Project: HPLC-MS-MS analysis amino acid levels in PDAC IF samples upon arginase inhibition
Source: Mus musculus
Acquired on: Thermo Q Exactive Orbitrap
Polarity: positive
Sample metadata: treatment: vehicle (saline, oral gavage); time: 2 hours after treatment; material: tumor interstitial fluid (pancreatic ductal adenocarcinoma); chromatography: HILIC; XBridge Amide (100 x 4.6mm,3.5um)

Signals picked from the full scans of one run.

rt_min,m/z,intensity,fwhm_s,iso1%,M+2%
0.12,183.1620,9.1e4,7,-,-
0.12,75.0934,6.1e4,11,-,-
0.12,168.1261,5.6e4,11,-,-
0.12,74.1198,4.5e4,7,-,-
0.15,145.1698,2.9e5,18,-,-
0.15,169.1697,3.9e4,17,-,-
0.17,141.1385,3.1e5,12,10,-
0.17,185.1646,8.9e4,12,-,-
0.17,84.0573,7.1e4,9,-,-
0.17,115.1229,4.8e4,27,-,-
0.17,117.1385,4.6e4,26,-,-
0.20,167.1541,1.6e5,17,11,-
0.20,238.2274,9.2e4,15,14,-
0.20,159.1490,7.0e4,17,-,-
0.22,210.1962,8.4e4,27,-,-
0.32,157.1333,5.5e4,34,-,-
0.43,121.9743,4.1e4,55,-,-
0.48,223.0580,7.3e4,194,-,-
0.48,182.1650,3.6e4,43,-,-
0.53,84.0573,8.3e4,20,-,-
0.73,84.0573,8.3e4,9,-,-
0.94,181.0216,4.1e4,29,-,-
1.01,83.0578,8.3e4,38,-,-
1.45,181.0199,3.4e4,101,-,-
2.29,146.0187,1.8e5,187,-,-
2.32,116.0705,7.2e5,65,-,-
2.45,83.0578,8.1e4,31,-,-
2.45,181.0215,3.2e4,58,-,-
2.57,206.0772,7.7e4,196,-,-
2.91,81.0472,3.9e4,43,-,-
3.06,427.2584,6.9e4,8,-,-
3.09,443.2898,4.2e4,6,-,-
3.11,234.1849,1.4e5,15,15,-
3.19,492.3231,1.2e5,12,30,7
3.24,483.6461,4.5e4,10,74,-
3.24,462.3236,3.6e4,7,-,-
3.26,471.1047,5.3e4,12,-,-
3.26,473.1019,3.4e4,7,-,-
3.29,429.3721,4.3e5,10,-,-
3.29,446.3986,5.0e4,9,39,-
3.31,463.3311,5.5e5,14,32,6
3.31,431.3828,4.6e5,10,17,-
3.31,422.4351,3.2e5,12,31,-
3.31,394.3459,2.4e5,10,31,-
3.31,419.3150,1.7e5,30,24,-
3.31,444.2978,1.5e5,17,28,-
3.31,371.3150,1.0e5,10,26,-
3.31,458.3139,5.8e4,10,-,-
3.31,361.2734,3.8e4,9,-,-
3.34,391.2838,6.7e5,12,23,-
3.34,421.2843,5.3e5,14,-,-
3.34,394.4037,4.6e5,10,28,-
3.34,422.2888,3.1e5,11,19,-
3.34,364.3568,2.1e5,13,27,-
3.34,462.1459,1.6e5,20,37,-
3.34,488.3241,1.5e5,17,27,-
3.34,372.2410,7.5e4,13,-,-
3.34,337.2733,7.3e4,11,-,-
3.34,439.3965,4.9e4,9,-,-
3.34,354.1002,4.8e4,12,-,-
3.34,465.4120,4.7e4,10,-,-
3.34,429.2395,4.5e4,10,-,-
3.34,490.3440,4.4e4,9,-,-
3.34,477.4121,4.4e4,7,-,-
3.34,458.4460,4.3e4,6,-,-
3.34,445.6355,4.2e4,7,-,-
3.34,479.4276,4.1e4,9,-,-
3.34,486.4515,3.7e4,9,-,-
3.34,308.0432,3.5e4,9,-,-
3.34,453.4122,3.4e4,7,-,-
3.36,416.2669,3.6e5,14,19,-
3.36,172.1153,2.1e5,20,-,-
3.36,369.3511,1.7e5,16,28,-
3.36,403.2316,1.7e5,7,20,-
3.36,480.1564,1.3e5,11,46,-
3.36,457.2835,9.0e4,28,-,-
3.36,149.0231,8.8e4,13,-,-
3.36,83.0627,7.7e4,24,-,-
3.36,423.3650,7.7e4,11,-,-
3.36,463.1298,7.6e4,9,-,-
3.36,371.1009,7.5e4,12,29,-
3.36,488.4327,7.2e4,10,-,-
3.36,437.3806,6.4e4,9,-,-
3.36,425.3804,5.2e4,10,-,-
3.36,411.3652,5.2e4,11,-,-
3.36,312.3256,4.7e4,9,-,-
3.36,463.3960,4.6e4,9,-,-
3.36,464.3129,4.4e4,7,-,-
3.36,352.3569,4.1e4,7,-,-
3.36,127.1116,4.1e4,9,-,-
3.36,382.3105,4.0e4,4,-,-
3.36,436.2811,3.9e4,6,-,-
3.36,441.1877,3.4e4,6,-,-
3.36,444.4032,3.2e4,7,-,-
3.38,435.3650,7.6e4,14,-,-
3.38,397.3492,5.6e4,9,-,-
3.38,437.3515,5.0e4,6,-,-
3.38,458.4533,4.8e4,9,-,-
3.38,292.2843,4.8e4,9,-,-
3.38,389.2685,4.6e4,6,-,-
3.41,173.1324,3.6e5,13,13,-
3.41,272.2219,1.4e5,18,-,-
3.41,128.1069,5.9e4,10,-,-
3.41,310.3102,5.3e4,9,-,-
3.43,209.1534,8.4e5,10,13,-
3.43,424.2818,7.3e5,10,25,-
3.43,460.2932,4.7e5,14,-,-
3.43,198.1851,4.3e5,10,-,-
3.43,191.1428,3.7e5,11,-,-
3.43,209.1772,3.2e5,10,-,-
3.43,208.1694,3.2e5,11,-,-
3.43,444.3790,3.1e5,11,32,-
3.43,163.1479,2.7e5,11,-,-
3.43,365.2216,2.1e5,13,-,-
3.43,457.3029,1.7e5,18,-,-
3.43,227.1640,1.6e5,14,-,-
3.43,181.1585,1.5e5,13,-,-
3.43,423.3352,1.5e5,18,-,-
3.43,407.3338,1.4e5,11,-,-
3.43,481.2222,1.4e5,8,-,-
3.43,467.3128,1.3e5,7,-,-
3.43,379.2375,1.3e5,11,-,-
3.43,360.1801,1.2e5,14,-,-
3.43,245.1745,1.2e5,11,-,-
3.43,383.1411,1.1e5,14,-,-
3.43,395.3334,1.1e5,15,-,-
3.43,163.0751,1.0e5,24,-,-
3.43,343.1533,9.7e4,14,-,-
3.43,422.3837,9.7e4,7,-,-
3.43,383.3318,8.6e4,10,-,-
3.43,409.3493,8.3e4,13,-,-
3.43,403.3027,7.0e4,8,-,-
3.43,95.0854,6.9e4,7,-,-
3.43,131.0854,5.5e4,9,-,-
3.43,480.4252,5.0e4,6,-,-
3.43,403.1100,4.8e4,9,-,-
3.45,352.3204,8.1e5,10,30,-
3.45,354.3361,5.4e5,10,25,-
3.45,408.3075,2.9e5,11,-,-
3.45,331.1551,2.9e5,8,-,-
3.45,389.2227,2.6e5,14,-,-
3.45,407.1375,2.6e5,10,-,-
3.45,400.2530,2.5e5,7,-,-
3.45,439.2810,2.4e5,11,-,-
3.45,392.2536,2.2e5,10,-,-
3.45,413.1952,2.2e5,10,-,-
3.45,450.3069,2.0e5,15,-,-
3.45,452.3945,2.0e5,7,-,-
3.45,494.2057,2.0e5,8,-,-
3.45,310.2404,1.9e5,14,-,-
3.45,447.3862,1.9e5,15,-,-
3.45,324.2560,1.4e5,11,-,-
3.45,457.2451,1.2e5,8,-,-
3.45,367.3022,1.1e5,7,-,-
3.45,452.3363,1.1e5,8,-,-
3.45,367.1675,1.1e5,14,-,-
3.45,460.2322,1.1e5,11,-,-
3.45,429.3563,1.0e5,10,-,-
3.45,457.3495,1.0e5,6,-,-
3.45,379.3027,9.9e4,11,-,-
3.45,421.3493,9.6e4,14,-,-
3.45,391.1640,9.2e4,12,-,-
3.45,421.2332,9.1e4,17,-,-
3.45,330.1461,9.0e4,8,-,-
3.45,334.3099,8.9e4,7,-,-
3.45,389.0947,8.5e4,14,-,-
3.45,471.3661,8.2e4,7,-,-
3.45,330.2095,7.9e4,14,-,-
3.45,332.1486,7.9e4,15,-,-
3.45,229.1798,7.1e4,10,-,-
3.45,392.9933,7.1e4,7,-,-
3.45,431.3345,6.7e4,13,-,-
3.48,122.0810,6.8e5,21,-,-
3.48,336.3256,5.0e5,8,19,-
3.48,340.0843,4.6e5,14,-,-
3.48,369.1819,3.6e5,11,30,-
3.48,409.2803,3.5e5,8,31,-
3.48,383.3152,3.3e5,10,-,-
3.48,427.2347,3.2e5,14,21,-
3.48,401.3252,2.8e5,11,-,-
3.48,468.2786,2.4e5,11,-,-
3.48,496.4201,2.2e5,10,-,-
3.48,427.2660,2.1e5,7,-,-
3.48,369.1255,1.9e5,19,-,-
3.48,430.2222,1.8e5,10,-,-
3.48,448.3628,1.8e5,7,-,-
3.48,478.3731,1.8e5,11,-,-
3.48,267.2680,1.7e5,12,-,-
3.48,117.0697,1.7e5,15,-,-
3.48,411.3456,1.4e5,8,-,-
3.48,229.1432,1.4e5,7,-,-
3.48,326.3049,1.3e5,10,-,-
3.48,98.3200,1.2e5,10,-,-
3.48,410.3732,1.1e5,11,-,-
3.48,374.3252,1.0e5,10,-,-
3.48,355.3679,9.9e4,8,-,-
3.48,393.5770,8.9e4,8,-,-
3.48,323.1750,8.4e4,7,-,-
3.48,416.3731,8.2e4,7,-,-
3.48,436.4527,7.4e4,5,-,-
3.48,430.2821,7.2e4,14,-,-
3.48,369.2395,7.0e4,5,-,-
3.48,149.0595,6.7e4,8,-,-
3.50,299.1484,8.4e5,11,20,-
3.50,331.2837,8.0e5,12,-,-
3.50,415.2336,7.9e5,15,20,-
3.50,299.2576,6.8e5,11,25,-
3.50,443.2401,4.0e5,12,27,-
3.50,375.2071,3.5e5,12,-,-
3.50,388.3414,3.0e5,11,-,-
3.50,409.3202,2.9e5,12,-,-
3.50,394.3526,2.5e5,11,-,-
3.50,313.2730,2.4e5,16,-,-
3.50,353.1519,2.2e5,12,-,-
3.50,357.1102,1.8e5,12,-,-
3.50,479.2764,1.5e5,12,-,-
3.50,403.3414,1.4e5,10,-,-
3.50,466.4089,1.3e5,10,-,-
3.50,368.3158,1.3e5,15,-,-
3.50,328.3205,1.2e5,8,-,-
3.50,407.3006,1.2e5,17,-,-
3.50,473.3207,1.2e5,12,-,-
3.50,364.3418,8.9e4,17,-,-
3.50,131.0814,8.4e4,24,-,-
3.52,474.4140,6.5e5,10,28,-
3.52,446.3832,6.1e5,14,-,-
3.52,482.4043,4.6e5,11,29,-
3.52,468.3888,4.5e5,10,32,-
3.52,380.3368,3.8e5,12,-,-
3.52,424.3623,3.5e5,10,-,-
3.52,346.3311,3.0e5,25,35,-
3.52,253.2523,2.6e5,8,-,-
3.52,296.2248,2.2e5,12,-,-
3.52,415.5302,2.2e5,10,-,-
3.52,176.1069,2.1e5,11,-,-
3.52,165.0755,2.1e5,11,-,-
3.52,263.1276,2.0e5,21,-,-
3.52,243.1014,1.8e5,17,-,-
3.52,458.3464,1.7e5,11,-,-
3.52,414.8998,1.7e5,10,-,-
3.52,107.0854,1.5e5,14,-,-
3.52,418.2425,1.4e5,10,-,-
3.52,419.1833,1.4e5,11,-,-
3.52,476.3209,1.1e5,7,-,-
3.52,429.3183,1.1e5,17,-,-
3.52,401.2666,1.1e5,5,-,-
3.52,430.2085,1.1e5,15,-,-
3.52,487.3598,8.2e4,7,-,-
3.52,363.3094,6.6e4,14,-,-
3.55,108.0580,4.1e5,11,-,-
3.55,438.3780,3.8e5,11,17,-
3.55,103.8014,3.7e5,12,-,-
3.55,265.2523,2.5e5,15,-,-
3.55,432.5744,2.4e5,10,-,-
3.55,489.3170,2.3e5,10,-,-
3.55,336.3104,2.3e5,18,-,-
3.55,345.2632,2.2e5,14,-,-
3.55,132.0806,2.2e5,14,-,-
3.55,431.8957,2.1e5,10,-,-
3.55,283.1547,1.9e5,7,-,-
3.55,459.3067,1.8e5,12,-,-
3.55,376.3036,1.8e5,11,-,-
3.55,277.1068,1.6e5,11,-,-
3.55,440.3572,1.6e5,10,-,-
3.55,370.3310,1.5e5,11,-,-
3.55,388.3048,1.5e5,11,-,-
3.55,129.0544,1.4e5,8,-,-
3.55,443.3333,1.3e5,10,-,-
3.55,350.3261,1.3e5,17,-,-
3.55,91.0541,1.2e5,10,-,-
3.55,118.3145,1.2e5,12,-,-
3.55,127.0388,1.2e5,12,-,-
3.55,97.5789,1.1e5,10,-,-
3.55,352.3053,1.1e5,14,-,-
3.55,268.2269,1.1e5,19,-,-
3.55,429.2265,1.0e5,12,-,-
3.55,115.0541,9.3e4,12,-,-
3.55,484.3830,9.3e4,14,-,-
3.55,460.2686,9.0e4,11,-,-
3.55,396.3075,8.9e4,16,-,-
3.55,478.4088,8.2e4,8,-,-
3.55,467.1823,8.0e4,14,-,-
3.55,341.2673,7.6e4,7,-,-
3.57,400.3780,7.6e5,10,22,-
3.57,327.2526,5.3e5,12,26,-
3.57,133.0645,4.6e5,15,-,-
3.57,339.2887,4.0e5,11,-,-
3.57,367.2449,3.7e5,14,-,-
3.57,121.0646,3.4e5,11,-,-
3.57,340.1552,3.4e5,8,-,-
3.57,384.7720,2.8e5,8,-,-
3.57,339.1360,2.7e5,19,-,-
3.57,332.2871,2.2e5,11,-,-
3.57,268.1037,2.1e5,24,-,-
3.57,113.2902,2.0e5,14,-,-
3.57,431.9056,1.9e5,11,-,-
3.57,353.2678,1.9e5,14,-,-
3.57,279.1226,1.8e5,12,-,-
3.57,308.2216,1.8e5,11,-,-
3.57,262.2011,1.6e5,19,-,-
3.57,340.2924,1.6e5,11,-,-
3.57,445.2914,1.5e5,11,-,-
3.57,108.3088,1.3e5,8,-,-
3.57,429.1899,1.1e5,12,-,-
3.57,453.5303,1.1e5,10,-,-
3.57,452.8104,9.9e4,8,72,-
3.57,170.1287,9.6e4,14,-,-
3.57,104.0522,8.7e4,10,-,-
3.57,300.2892,8.3e4,12,-,-
3.59,267.1224,7.7e5,11,17,-
3.59,413.2666,6.0e5,11,25,-
3.59,397.2919,5.9e5,12,32,-
3.59,372.3467,5.7e5,15,26,-
3.59,383.2186,5.5e5,11,25,-
3.59,355.1100,3.2e5,18,-,-
3.59,257.0570,3.1e5,12,-,-
3.59,295.0127,3.0e5,11,-,-
3.59,198.0524,2.8e5,22,-,-
3.59,105.0696,2.5e5,5,-,-
3.59,436.3990,1.6e5,12,-,-
3.59,147.0650,1.5e5,15,-,-
3.59,348.2739,1.4e5,11,-,-
3.59,446.2165,1.3e5,11,-,-
3.59,369.1692,1.2e5,8,-,-
3.59,396.3310,1.1e5,10,-,-
3.59,370.2949,8.4e4,14,-,-
3.59,250.9173,7.0e4,7,-,-
3.61,256.2268,4.8e5,14,12,-
3.61,118.0649,3.8e5,16,-,-
3.61,408.3680,2.8e5,14,26,-
3.61,67.0417,2.6e5,26,-,-
3.61,254.2110,2.2e5,15,-,-
3.61,149.0959,1.2e5,18,-,-
3.61,369.2631,1.1e5,14,-,-
3.61,434.3836,1.1e5,19,-,-
3.61,184.1806,6.6e4,12,-,-
3.64,443.2763,4.7e5,11,22,14
3.64,356.3516,3.8e5,12,-,-
3.64,427.3022,3.4e5,11,31,38
3.64,405.3200,2.9e5,10,-,-
3.64,476.2732,2.3e5,16,-,-
3.64,450.2007,1.8e5,7,-,-
3.64,105.0698,1.7e5,6,-,-
3.64,279.0389,1.3e5,11,-,-
3.64,320.0653,1.2e5,12,-,-
3.64,227.2116,1.1e5,8,-,-
3.64,385.2734,1.1e5,8,-,-
3.64,413.3230,1.1e5,11,-,-
3.64,414.2846,1.1e5,8,-,-
3.64,240.1955,1.1e5,10,-,-
3.64,485.1934,9.0e4,7,-,-
3.64,159.0803,8.8e4,8,-,-
3.66,469.1615,6.8e5,12,27,-
3.66,315.1101,4.4e5,12,14,-
3.66,395.3040,3.2e5,19,-,-
3.66,371.2788,3.1e5,15,19,-
3.66,281.1016,3.0e5,10,-,-
3.66,211.1690,3.0e5,10,-,-
3.66,372.2925,2.7e5,7,-,-
3.66,401.1587,1.9e5,10,-,-
3.66,404.1786,1.8e5,8,-,-
3.66,193.1585,1.7e5,25,-,-
3.66,376.1751,1.6e5,8,-,-
3.66,229.1798,1.4e5,11,-,-
3.66,331.1300,1.4e5,11,-,-
3.66,438.2969,1.3e5,7,-,-
3.66,242.2112,1.3e5,18,-,-
3.66,158.1537,1.2e5,13,-,-
3.66,343.1874,1.2e5,7,-,-
3.66,298.1281,1.2e5,8,-,-
3.66,283.2489,1.1e5,10,-,-
3.66,464.3579,8.0e4,11,-,-
3.66,457.3255,8.0e4,8,-,-
3.66,272.0586,7.7e4,7,-,-
3.66,411.2864,7.3e4,8,-,-
3.66,397.1038,6.8e4,7,-,-
3.66,123.0803,5.6e4,13,-,-
3.68,418.1854,5.6e5,8,22,-
3.68,403.1748,2.7e5,10,-,-
3.68,463.3422,2.1e5,10,-,-
3.68,239.1275,1.9e5,10,-,-
3.68,439.1142,1.6e5,7,-,-
3.68,112.8955,1.6e5,8,-,-
3.68,84.0573,1.2e5,181,-,-
3.68,441.3289,1.1e5,11,67,-
3.68,269.1285,1.0e5,7,-,-
3.68,485.8560,1.0e5,7,-,-
3.68,319.2262,9.8e4,7,-,-
3.68,175.1479,9.5e4,25,-,-
3.68,370.2773,7.0e4,7,-,-
3.68,447.2000,6.8e4,7,-,-
3.68,330.3362,6.0e4,8,-,-
3.71,286.2486,3.6e5,10,-,-
3.71,344.2614,1.9e5,6,-,-
3.71,489.2589,1.2e5,10,-,-
3.71,288.2531,6.6e4,8,-,-
3.73,316.3206,8.6e5,8,20,-
3.73,420.2012,8.0e5,7,21,-
3.73,266.1515,5.7e5,10,-,-
3.73,250.1776,5.4e5,10,19,-
